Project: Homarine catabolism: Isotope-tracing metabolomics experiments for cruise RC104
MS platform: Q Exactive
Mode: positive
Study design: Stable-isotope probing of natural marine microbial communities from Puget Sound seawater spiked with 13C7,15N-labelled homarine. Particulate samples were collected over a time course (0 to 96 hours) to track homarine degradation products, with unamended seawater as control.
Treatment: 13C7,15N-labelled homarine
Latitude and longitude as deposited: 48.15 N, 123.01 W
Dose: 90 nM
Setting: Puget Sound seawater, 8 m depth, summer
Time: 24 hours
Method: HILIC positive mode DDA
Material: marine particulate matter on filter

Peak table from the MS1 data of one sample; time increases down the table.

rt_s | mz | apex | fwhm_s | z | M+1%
748 | 396.3947 | 1.2e4 | 165 | - | -
748 | 275.1712 | 1.2e4 | 20 | - | -
748 | 304.2480 | 8.9e3 | 33 | - | -
748 | 254.0326 | 7.8e3 | 12 | - | -
748 | 254.0803 | 7.2e3 | 19 | - | -
749 | 285.1443 | 4.0e4 | 18 | 2 | 35
749 | 233.0383 | 3.9e4 | 31 | - | -
749 | 538.1979 | 3.4e4 | 17 | - | -
749 | 333.1880 | 2.3e4 | 17 | - | -
749 | 117.0661 | 2.1e4 | 20 | - | -
749 | 652.2294 | 1.6e4 | 18 | - | -
749 | 259.0304 | 1.3e4 | 17 | - | -
749 | 543.1528 | 1.2e4 | 16 | - | -
749 | 104.0557 | 9.6e3 | 15 | - | -
749 | 268.2494 | 8.8e3 | 52 | - | -
749 | 148.0941 | 6.9e3 | 14 | - | -
750 | 194.0846 | 7.6e4 | 275 | - | -
750 | 689.2112 | 6.9e4 | 28 | 1 | 35
750 | 86.0970 | 3.6e4 | 31 | - | -
750 | 550.2342 | 2.2e4 | 34 | - | -
750 | 308.0402 | 1.7e4 | 28 | - | -
750 | 205.1183 | 1.6e4 | 30 | - | -
750 | 233.0476 | 1.5e4 | 22 | - | -
750 | 488.1042 | 1.5e4 | 14 | - | -
750 | 222.0291 | 1.3e4 | 14 | - | -
750 | 229.0669 | 1.2e4 | 25 | - | -
750 | 201.0870 | 1.2e4 | 18 | - | -
750 | 324.0177 | 1.2e4 | 30 | - | -
750 | 196.0734 | 1.1e4 | 25 | - | -
750 | 201.2074 | 1.1e4 | 47 | - | -
750 | 117.1025 | 1.0e4 | 71 | - | -
750 | 241.0794 | 9.9e3 | 17 | - | -
750 | 127.0867 | 9.7e3 | 128 | - | -
750 | 236.0739 | 9.0e3 | 13 | - | -
750 | 133.0635 | 8.3e3 | 17 | - | -
750 | 386.1088 | 7.4e3 | 17 | - | -
750 | 82.0532 | 7.0e3 | 84 | - | -
752 | 219.0975 | 5.2e4 | 18 | - | -
752 | 262.0506 | 4.6e4 | 16 | - | -
752 | 125.0000 | 2.7e4 | 21 | - | -
752 | 228.0372 | 2.4e4 | 33 | - | -
752 | 504.0695 | 1.8e4 | 14 | - | -
752 | 177.1000 | 1.6e4 | 11 | - | -
752 | 466.1224 | 1.3e4 | 11 | - | -
752 | 369.0732 | 1.3e4 | 13 | - | -
752 | 215.1456 | 1.2e4 | 36 | - | -
752 | 526.0512 | 1.1e4 | 13 | - | -
752 | 353.1081 | 1.1e4 | 11 | - | -
752 | 361.0466 | 1.0e4 | 18 | - | -
752 | 146.0924 | 8.8e3 | 62 | - | -
753 | 113.0712 | 1.9e4 | 18 | - | -
753 | 214.0589 | 1.7e4 | 10 | - | -
753 | 250.0191 | 9.8e3 | 25 | - | -
753 | 84.0813 | 9.3e3 | 26 | - | -
753 | 156.1496 | 8.8e3 | 157 | - | -
753 | 90.5264 | 8.7e3 | 18 | - | -
754 | 198.0849 | 5.1e4 | 13 | - | -
754 | 341.0511 | 4.8e4 | 20 | - | -
754 | 257.1528 | 3.3e4 | 60 | - | -
754 | 247.1531 | 2.0e4 | 23 | - | -
754 | 228.0309 | 1.9e4 | 24 | - | -
754 | 232.0042 | 1.4e4 | 33 | - | -
754 | 156.0420 | 1.1e4 | 23 | - | -
754 | 101.0827 | 9.7e3 | 44 | - | -
754 | 524.1174 | 8.9e3 | 8 | - | -
754 | 346.2083 | 8.0e3 | 11 | - | -
754 | 392.2873 | 7.7e3 | 53 | - | -
756 | 144.0656 | 5.2e4 | 17 | - | -
756 | 399.1444 | 5.0e4 | 19 | 1 | 20
756 | 248.1603 | 3.9e4 | 16 | - | -
756 | 131.1180 | 2.4e4 | 156 | - | -
756 | 363.0331 | 2.2e4 | 18 | - | -
756 | 185.0704 | 1.6e4 | 21 | - | -
756 | 220.0815 | 1.3e4 | 28 | - | -
756 | 241.1337 | 1.1e4 | 12 | - | -
756 | 305.1818 | 7.2e3 | 19 | - | -
757 | 145.9855 | 8.6e3 | 87 | - | -
757 | 163.0733 | 8.2e3 | 16 | - | -
757 | 304.2480 | 7.4e3 | 12 | - | -
757 | 193.1336 | 7.2e3 | 286 | - | -
757 | 364.1270 | 6.9e3 | 10 | - | -
759 | 164.0738 | 3.2e4 | 16 | - | -
759 | 398.0427 | 2.8e4 | 20 | - | -
759 | 700.2505 | 2.5e4 | 17 | 1 | 25
759 | 98.0605 | 1.3e4 | 36 | - | -
759 | 378.9980 | 1.2e4 | 14 | - | -
759 | 249.1080 | 1.2e4 | 23 | - | -
759 | 382.0650 | 9.9e3 | 20 | - | -
759 | 342.1394 | 8.4e3 | 32 | - | -
759 | 358.2011 | 7.6e3 | 29 | - | -
759 | 304.0731 | 7.0e3 | 13 | - | -
759 | 264.0899 | 6.9e3 | 13 | - | -
760 | 120.1021 | 2.3e4 | 27 | - | -
760 | 262.0127 | 7.7e3 | 18 | - | -
760 | 173.2012 | 7.4e3 | 65 | - | -
760 | 284.0324 | 6.9e3 | 14 | - | -
762 | 685.2592 | 3.0e4 | 33 | - | -
762 | 321.0372 | 7.6e3 | 12 | - | -
762 | 240.1423 | 6.8e3 | 10 | - | -
763 | 281.0572 | 2.8e4 | 25 | - | -
